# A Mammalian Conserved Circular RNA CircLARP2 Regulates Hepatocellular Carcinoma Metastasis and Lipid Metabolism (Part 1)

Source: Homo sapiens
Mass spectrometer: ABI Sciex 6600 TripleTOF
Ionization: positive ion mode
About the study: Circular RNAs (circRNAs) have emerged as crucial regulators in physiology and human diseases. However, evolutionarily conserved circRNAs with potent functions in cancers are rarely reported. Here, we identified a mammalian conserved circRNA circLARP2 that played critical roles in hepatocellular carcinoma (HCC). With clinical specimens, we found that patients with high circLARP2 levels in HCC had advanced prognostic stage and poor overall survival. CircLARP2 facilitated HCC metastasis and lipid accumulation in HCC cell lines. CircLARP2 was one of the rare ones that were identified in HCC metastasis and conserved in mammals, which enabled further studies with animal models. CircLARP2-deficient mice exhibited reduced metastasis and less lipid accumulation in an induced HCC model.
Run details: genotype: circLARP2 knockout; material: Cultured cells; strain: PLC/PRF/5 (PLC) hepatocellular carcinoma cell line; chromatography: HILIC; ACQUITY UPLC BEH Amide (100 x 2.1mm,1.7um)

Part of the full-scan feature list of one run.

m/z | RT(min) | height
743.594 | 15.70 | 4.7e6
339.289 | 15.70 | 4.4e6
753.635 | 15.70 | 2.8e6
633.578 | 15.70 | 1.7e6
675.589 | 15.72 | 4.0e6
993.835 | 15.72 | 2.0e6
1359.931 | 15.72 | 1.8e6
1447.959 | 15.73 | 1.9e6
605.549 | 15.75 | 2.5e6
659.594 | 15.75 | 1.7e6
622.649 | 15.79 | 2.4e6
1008.785 | 15.79 | 2.1e6
963.727 | 15.79 | 1.7e6
1385.948 | 15.80 | 3.3e6
1402.974 | 15.80 | 2.5e6
740.674 | 15.80 | 2.5e6
712.643 | 15.82 | 1.6e6
666.675 | 15.84 | 2.7e6
743.616 | 15.84 | 1.8e6
887.686 | 15.85 | 1.6e7
903.661 | 15.85 | 1.3e7
865.705 | 15.85 | 7.5e6
766.690 | 15.85 | 5.3e6
681.632 | 15.85 | 5.1e6
885.671 | 15.85 | 4.8e6
618.654 | 15.85 | 4.4e6
909.748 | 15.85 | 4.3e6
908.747 | 15.85 | 4.3e6
738.659 | 15.85 | 4.1e6
658.646 | 15.85 | 3.8e6
268.299 | 15.85 | 2.8e6
863.689 | 15.85 | 2.5e6
864.694 | 15.85 | 2.2e6
858.691 | 15.85 | 2.1e6
901.645 | 15.85 | 1.7e6
880.716 | 15.85 | 1.6e6
1411.967 | 15.91 | 1.9e6
700.656 | 15.92 | 1.3e7
292.299 | 15.92 | 5.2e6
764.675 | 15.92 | 3.4e6
1446.947 | 15.92 | 1.9e6
642.654 | 15.94 | 8.3e6
1347.931 | 15.94 | 7.6e6
792.706 | 15.94 | 5.7e6
1364.958 | 15.94 | 5.1e6
1417.908 | 15.94 | 4.6e6
1440.989 | 15.94 | 4.0e6
264.268 | 15.94 | 3.9e6
1369.913 | 15.94 | 3.8e6
310.310 | 15.94 | 3.3e6
722.712 | 15.94 | 2.6e6
723.731 | 15.94 | 2.3e6
1411.883 | 15.94 | 2.0e6
1439.899 | 15.94 | 2.0e6
1395.928 | 15.96 | 2.4e7
521.456 | 15.96 | 5.6e6
597.487 | 15.96 | 3.4e6
549.485 | 15.97 | 5.8e6
955.818 | 15.99 | 1.1e7
818.721 | 15.99 | 3.6e6
791.694 | 15.99 | 1.6e6
533.526 | 16.00 | 1.8e7
981.834 | 16.00 | 7.9e6
894.809 | 16.00 | 3.2e6
943.817 | 16.00 | 2.9e6
914.752 | 16.00 | 1.8e6
1472.960 | 16.00 | 1.7e6
1450.978 | 16.02 | 5.3e6
1467.004 | 16.02 | 3.5e6
920.825 | 16.02 | 2.6e6
550.491 | 16.02 | 2.1e6
718.573 | 16.02 | 1.9e6
760.583 | 16.04 | 1.9e7
786.599 | 16.04 | 8.4e6
815.698 | 16.04 | 6.6e6
732.552 | 16.04 | 4.7e6
1443.922 | 16.04 | 4.2e6
858.729 | 16.04 | 4.1e6
758.568 | 16.04 | 2.9e6
790.690 | 16.04 | 2.7e6
1437.903 | 16.04 | 2.6e6
630.617 | 16.04 | 2.2e6
367.335 | 16.04 | 1.9e6
703.574 | 16.04 | 1.6e6
1445.016 | 16.05 | 2.0e7
788.614 | 16.05 | 5.1e6
886.760 | 16.05 | 4.2e6
746.604 | 16.05 | 4.1e6
813.682 | 16.05 | 3.8e6
864.696 | 16.05 | 3.2e6
623.502 | 16.05 | 2.7e6
1465.911 | 16.05 | 2.0e6
744.588 | 16.05 | 1.9e6
772.620 | 16.05 | 1.5e6
1157.344 | 16.07 | 6.5e6
1156.343 | 16.07 | 5.5e6
845.741 | 16.07 | 1.8e6
1155.325 | 16.07 | 1.8e6
762.590 | 16.09 | 2.5e6
1447.957 | 16.10 | 1.8e7
